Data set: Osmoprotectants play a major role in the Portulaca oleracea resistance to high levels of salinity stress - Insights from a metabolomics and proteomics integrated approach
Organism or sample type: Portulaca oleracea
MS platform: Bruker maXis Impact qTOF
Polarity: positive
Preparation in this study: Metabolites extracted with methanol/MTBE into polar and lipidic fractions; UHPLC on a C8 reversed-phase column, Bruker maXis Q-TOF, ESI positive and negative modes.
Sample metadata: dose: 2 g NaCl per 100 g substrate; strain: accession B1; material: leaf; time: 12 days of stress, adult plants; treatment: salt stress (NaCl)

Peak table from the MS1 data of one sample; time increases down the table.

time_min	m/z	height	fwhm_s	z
10.10	705.560	9.2e2	12	-
10.11	372.321	1.4e3	28	-
10.11	700.604	1.4e3	14	-
10.11	430.913	9.5e2	31	-
10.11	353.267	8.5e2	22	-
10.11	778.235	1.1e3	24	-
10.11	739.875	1.0e3	5	-
10.11	694.643	8.3e2	11	-
10.12	682.568	9.5e2	7	-
10.12	719.859	8.4e2	7	-
10.13	1012.727	1.0e3	6	-
10.13	324.154	1.0e3	49	-
10.13	468.391	9.2e2	5	-
10.13	1041.750	9.1e2	7	-
10.13	1521.980	8.4e2	8	-
10.13	782.649	8.4e2	11	-
10.15	894.318	1.3e3	11	-
10.16	983.828	1.5e3	24	-
10.16	816.930	9.5e2	29	-
10.16	855.625	8.2e2	14	3
10.16	354.285	1.0e3	6	-
10.16	397.273	9.4e2	5	-
10.17	959.633	1.0e3	15	-
10.18	955.188	9.6e2	17	-
10.18	988.783	9.5e2	22	-
10.19	904.836	8.4e2	13	-
10.19	747.610	8.3e2	12	-
10.20	297.242	9.4e2	8	-
10.20	438.381	9.2e2	14	-
10.20	1013.229	8.2e2	10	-
10.21	987.781	1.4e3	24	-
10.21	926.167	8.3e2	18	-
10.22	1003.755	1.2e3	31	1
10.22	836.277	8.7e2	15	3
10.24	758.556	1.0e3	22	-
10.25	700.510	1.3e3	2	-
10.25	839.102	8.4e2	5	-
10.26	486.308	1.0e3	18	-
10.26	642.803	8.4e2	4	-
10.26	982.826	2.0e3	26	-
10.26	664.470	8.6e2	5	-
10.27	739.540	1.2e3	19	-
10.27	758.223	9.4e2	31	-
10.29	661.817	8.2e2	9	-
10.30	461.364	1.0e3	28	-
10.30	315.158	1.0e3	17	-
10.30	888.735	9.4e2	10	-
10.31	722.519	1.2e3	10	-
10.31	768.763	9.6e2	16	-
10.31	739.205	9.2e2	5	-
10.31	605.508	2.3e3	13	1
10.32	549.541	2.3e3	16	-
10.32	777.901	9.4e2	20	-
10.34	589.534	2.0e3	13	1
10.34	584.578	1.9e3	15	1
10.36	550.545	1.1e3	15	-
10.36	388.256	1.1e3	8	-
10.36	550.629	1.1e3	6	-
10.36	874.972	1.0e3	4	-
10.36	925.666	9.4e2	37	-
10.37	699.598	9.3e2	7	-
10.37	984.832	8.8e2	7	-
10.38	433.334	8.4e2	9	-
10.41	868.037	1.1e3	10	2
10.41	952.694	8.7e2	2	-
10.42	339.347	1.4e3	30	-
10.42	758.887	1.2e3	117	-
10.43	549.410	9.9e2	16	-
10.43	747.608	8.5e2	6	-
10.44	568.556	1.3e3	15	-
10.44	983.709	1.1e3	13	-
10.44	867.537	8.7e2	6	-
10.45	543.495	1.0e3	18	-
10.46	567.552	2.0e3	16	-
10.46	783.656	1.5e3	18	-
10.46	297.244	1.1e3	14	-
10.46	799.640	9.9e2	23	1
10.46	1012.727	9.8e2	15	-
10.46	297.879	8.7e2	5	-
10.47	797.583	9.6e2	17	-
10.47	397.271	9.4e2	4	-
10.47	495.833	8.5e2	3	-
10.48	378.902	8.9e2	9	-
10.48	354.285	8.6e2	9	-
10.48	571.390	8.3e2	4	-
10.49	787.602	2.2e3	14	-
10.49	780.558	8.3e2	9	-
10.50	694.643	8.2e2	11	-
10.51	664.466	1.1e3	16	-
10.51	345.135	1.1e3	19	-
10.51	509.852	1.0e3	15	-
10.51	868.124	9.6e2	33	-
10.51	874.971	8.7e2	11	-
10.52	489.808	1.8e3	8	-
10.52	471.797	1.8e3	9	-
10.52	379.015	1.0e3	4	-
10.52	308.194	9.8e2	10	-
10.52	925.764	8.3e2	11	-
10.54	715.571	1.6e3	72	-
10.55	698.596	2.0e3	43	-
10.55	777.901	8.7e2	4	-
10.56	782.648	2.1e3	10	-
10.56	300.897	1.1e3	28	-
10.57	839.101	1.0e3	4	-
10.57	438.381	9.4e2	32	-
10.57	750.629	9.4e2	14	-
10.58	473.830	8.9e2	15	-
10.58	693.497	8.4e2	12	-
10.59	806.595	1.9e3	11	-
10.59	954.685	9.8e2	10	-
10.59	297.244	8.7e2	2	-
10.59	430.915	8.6e2	9	-
10.60	788.606	1.5e3	7	-
10.60	758.556	8.9e2	31	-
10.61	784.663	2.4e3	16	-
10.61	926.166	1.1e3	8	-
10.61	897.145	9.9e2	17	-
10.61	778.235	9.8e2	23	-
10.61	359.318	8.2e2	6	-
10.61	836.611	9.5e2	4	-
10.62	790.622	1.4e3	18	-
10.62	719.858	1.2e3	12	-
10.62	984.208	8.6e2	16	-
10.63	486.309	1.1e3	24	-
10.64	461.436	9.5e2	11	-
10.65	789.617	2.4e3	14	-
10.65	749.626	1.2e3	19	-
10.65	642.804	8.4e2	2	-
10.66	398.388	1.5e3	44	-
10.66	785.666	1.4e3	16	-
10.66	549.408	1.3e3	28	-
10.66	838.602	9.4e2	8	-
10.66	681.496	8.6e2	9	-
10.66	513.844	8.1e2	6	-
10.67	308.195	8.6e2	4	-
10.67	1042.753	8.2e2	3	-
10.68	904.835	1.0e3	47	1
10.68	781.062	9.1e2	10	-
10.69	456.479	1.2e3	14	-
10.69	807.597	1.0e3	15	-
10.69	1521.977	9.8e2	16	-
10.69	664.469	9.0e2	5	-
10.69	809.582	8.2e2	16	-
10.70	509.852	9.2e2	18	-
10.71	461.365	9.8e2	29	-
10.71	751.539	9.4e2	8	-
10.71	345.135	1.2e3	4	-
10.71	433.334	9.5e2	11	-
10.71	378.901	8.2e2	4	-
10.72	777.901	9.1e2	7	-
10.73	858.700	1.1e3	14	-
10.73	839.104	8.5e2	17	-
10.74	523.866	1.3e3	111	-
10.75	353.269	8.4e2	7	-
10.76	388.255	1.1e3	27	-
10.76	458.266	8.5e2	4	-
10.76	300.931	8.3e2	5	-
10.78	983.708	9.2e2	11	-
10.79	344.229	1.0e3	25	-
10.80	925.765	1.2e3	5	-
10.80	752.039	9.8e2	4	-
10.81	526.434	8.9e2	2	-
10.81	700.845	1.2e3	84	-
10.81	797.583	1.1e3	12	-
10.81	896.645	9.4e2	22	-
10.81	395.367	8.3e2	11	-
10.82	739.541	9.9e2	7	-
10.82	699.598	8.6e2	23	-
10.83	505.855	1.3e3	123	-
10.83	954.688	9.8e2	4	-
10.83	430.913	9.6e2	9	-
10.85	886.559	1.0e3	7	-
10.85	391.341	9.2e2	3	-
10.86	367.114	9.0e2	26	-
10.87	324.153	9.8e2	11	-
10.87	898.730	9.3e2	4	-
10.88	854.638	1.2e3	18	-
10.90	758.889	9.4e2	7	-
10.91	345.136	1.3e3	13	-
10.91	664.467	9.0e2	11	-
10.93	306.895	1.1e3	42	-
10.94	832.707	1.5e3	14	1
10.94	739.539	9.4e2	8	-
10.95	868.128	9.9e2	4	-
10.96	853.634	2.2e3	15	-
10.96	838.665	1.8e3	7	1
10.96	855.628	1.3e3	31	-
10.96	875.307	1.0e3	5	-
10.97	869.561	9.0e2	15	-
10.98	837.661	2.4e3	15	-
10.98	913.668	9.5e2	4	-
10.99	359.319	1.0e3	5	-
11.00	468.391	9.6e2	23	-
11.00	839.103	9.0e2	3	-
11.00	388.256	8.5e2	9	-
11.00	781.061	8.4e2	3	-
11.01	867.623	1.1e3	69	-
11.01	816.930	1.1e3	44	-
11.01	681.497	9.8e2	9	-
11.01	898.729	9.1e2	8	-
